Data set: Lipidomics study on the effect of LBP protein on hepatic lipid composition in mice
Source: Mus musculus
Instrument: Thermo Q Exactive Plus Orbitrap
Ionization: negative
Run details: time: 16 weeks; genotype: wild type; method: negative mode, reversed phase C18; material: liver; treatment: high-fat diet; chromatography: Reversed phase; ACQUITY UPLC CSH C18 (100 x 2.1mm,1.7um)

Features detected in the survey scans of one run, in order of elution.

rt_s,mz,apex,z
747,860.633,2.0e5,1
747,1051.596,9.3e4,1
747,928.621,6.1e4,-
747,1187.570,5.3e4,-
747,390.903,4.8e4,-
747,223.976,4.2e4,-
748,203.058,1.1e5,-
748,984.616,9.5e4,1
748,213.013,9.3e4,-
748,491.356,8.2e4,-
748,215.027,5.9e4,-
748,205.024,5.8e4,-
748,299.220,4.9e4,-
748,299.000,4.8e4,-
748,230.047,4.5e4,-
748,403.261,4.4e4,-
748,346.015,4.3e4,-
748,297.168,4.2e4,-
749,961.612,2.7e5,1
749,977.583,2.6e5,1
749,771.631,2.4e5,1
749,1171.588,2.2e5,1
749,1045.572,2.2e5,1
749,224.802,2.2e5,-
749,1097.585,2.0e5,1
749,207.914,1.8e5,-
749,913.561,1.7e5,1
749,1025.587,1.7e5,1
749,883.616,1.7e5,-
749,848.644,1.6e5,1
749,1113.559,1.5e5,1
749,1093.574,1.3e5,-
749,916.629,1.3e5,-
749,1165.571,1.2e5,1
749,1239.576,1.1e5,1
749,973.585,1.1e5,-
749,1233.558,1.0e5,-
749,208.165,1.0e5,-
749,493.239,9.3e4,-
749,1181.546,9.2e4,1
749,976.580,9.1e4,-
749,1161.558,7.9e4,-
749,1041.570,6.3e4,-
749,219.085,6.2e4,-
749,214.949,5.7e4,-
749,1119.583,5.7e4,1
749,522.192,5.7e4,-
749,233.928,5.6e4,-
749,905.598,5.5e4,-
749,1112.552,5.5e4,-
749,406.878,5.4e4,-
749,224.911,5.3e4,-
749,255.195,5.1e4,-
749,292.042,5.0e4,-
749,221.153,5.0e4,-
749,324.252,4.9e4,-
749,460.327,4.8e4,-
749,267.142,4.7e4,-
751,870.662,1.4e5,1
751,945.634,9.2e4,-
751,691.533,7.3e4,-
751,805.617,6.5e4,-
751,236.103,6.4e4,-
751,1103.538,5.9e4,-
751,472.333,5.2e4,-
751,201.939,5.2e4,-
751,293.210,5.2e4,-
751,253.143,5.1e4,-
751,327.252,4.7e4,-
751,329.158,4.5e4,-
752,258.914,1.7e5,-
752,709.539,1.2e5,-
752,395.891,7.5e4,-
752,506.332,6.5e4,-
752,215.066,6.1e4,-
752,231.869,5.0e4,-
752,218.981,4.6e4,-
752,309.169,4.5e4,-
752,700.477,4.2e4,-
752,572.174,3.8e4,-
754,239.947,2.0e5,-
754,225.895,1.6e5,-
754,285.906,1.1e5,-
754,250.979,6.7e4,-
754,396.890,6.4e4,-
754,299.958,5.2e4,-
754,412.849,5.2e4,-
755,392.893,6.6e4,-
755,527.356,4.9e4,-
755,356.919,4.6e4,-
755,608.805,4.5e4,-
758,763.605,1.0e5,-
758,672.793,4.2e4,-
759,322.902,1.5e5,1
759,243.085,4.2e4,-
759,718.780,4.1e4,-
760,468.832,5.2e4,-
760,479.866,4.1e4,-
762,772.582,2.2e5,1
762,840.569,8.0e4,-
762,526.864,7.9e4,-
762,332.858,4.7e4,-
763,456.858,1.4e5,-
763,315.831,4.1e4,-
765,664.585,2.7e5,-
765,728.807,5.4e4,-
765,827.386,5.4e4,-
765,522.831,4.6e4,-
765,540.900,4.6e4,-
766,655.560,1.7e5,-
766,316.885,6.4e4,-
766,364.875,5.3e4,-
766,698.796,4.0e4,-
767,922.655,5.9e4,-
767,452.861,4.8e4,-
767,248.885,3.9e4,-
769,936.575,8.8e4,-
769,472.914,6.1e4,-
769,434.859,4.1e4,-
770,592.833,1.0e5,-
770,521.910,8.0e4,-
770,859.685,5.9e4,-
770,301.544,4.8e4,-
770,546.836,4.7e4,-
770,282.250,4.5e4,-
771,680.571,2.0e5,-
771,707.590,8.8e4,-
771,634.887,4.2e4,-
773,896.639,2.1e5,1
773,472.830,6.9e4,-
773,336.856,5.2e4,-
773,318.869,4.6e4,-
774,654.556,2.5e5,-
774,681.575,1.8e5,1
774,833.670,1.5e5,-
774,656.558,9.2e4,-
774,660.820,7.6e4,-
776,502.846,5.4e4,-
779,254.915,2.2e5,-
779,580.863,8.4e4,-
779,215.027,4.2e4,-
780,515.893,5.1e4,-
780,325.904,4.4e4,-
780,740.780,4.1e4,-
781,877.697,1.1e5,1
781,1117.618,9.0e4,1
783,981.645,2.7e5,1
783,1049.632,1.5e5,1
783,835.641,8.6e4,-
783,1185.605,6.5e4,-
783,903.630,6.3e4,-
784,227.163,1.3e5,-
784,424.908,5.1e4,-
785,527.355,4.7e4,-
787,858.663,1.8e5,-
787,482.872,4.4e4,-
787,463.893,4.0e4,-
788,556.877,1.1e5,-
788,848.633,5.9e4,-
789,588.687,1.3e5,-
789,719.491,8.6e4,1
789,453.923,8.0e4,-
789,587.686,5.0e4,-
789,608.888,4.0e4,-
789,478.848,3.9e4,-
791,644.846,7.5e4,-
791,722.491,7.2e4,-
791,586.685,6.4e4,-
791,352.705,4.0e4,-
792,357.875,5.3e4,-
792,365.884,4.1e4,-
794,792.532,2.1e5,1
794,710.626,1.0e5,-
794,400.845,5.2e4,-
794,514.816,4.8e4,-
794,213.013,4.5e4,-
794,630.808,3.9e4,-
795,700.597,6.5e4,-
795,394.850,5.9e4,-
795,639.853,5.8e4,-
795,296.229,4.1e4,-
795,560.882,4.1e4,-
795,750.803,4.0e4,-
796,678.600,1.9e5,1
796,572.849,1.4e5,-
796,668.571,1.1e5,-
796,404.926,8.0e4,-
796,724.800,7.2e4,-
796,802.812,5.6e4,-
796,570.834,5.0e4,-
796,844.798,4.0e4,-
798,684.611,2.3e5,1
798,701.601,6.7e4,-
798,426.846,4.2e4,-
799,576.860,9.3e4,-
800,642.556,2.5e5,1
800,390.889,1.2e5,-
800,669.575,1.1e5,1
800,420.903,6.5e4,-
800,608.806,4.2e4,-
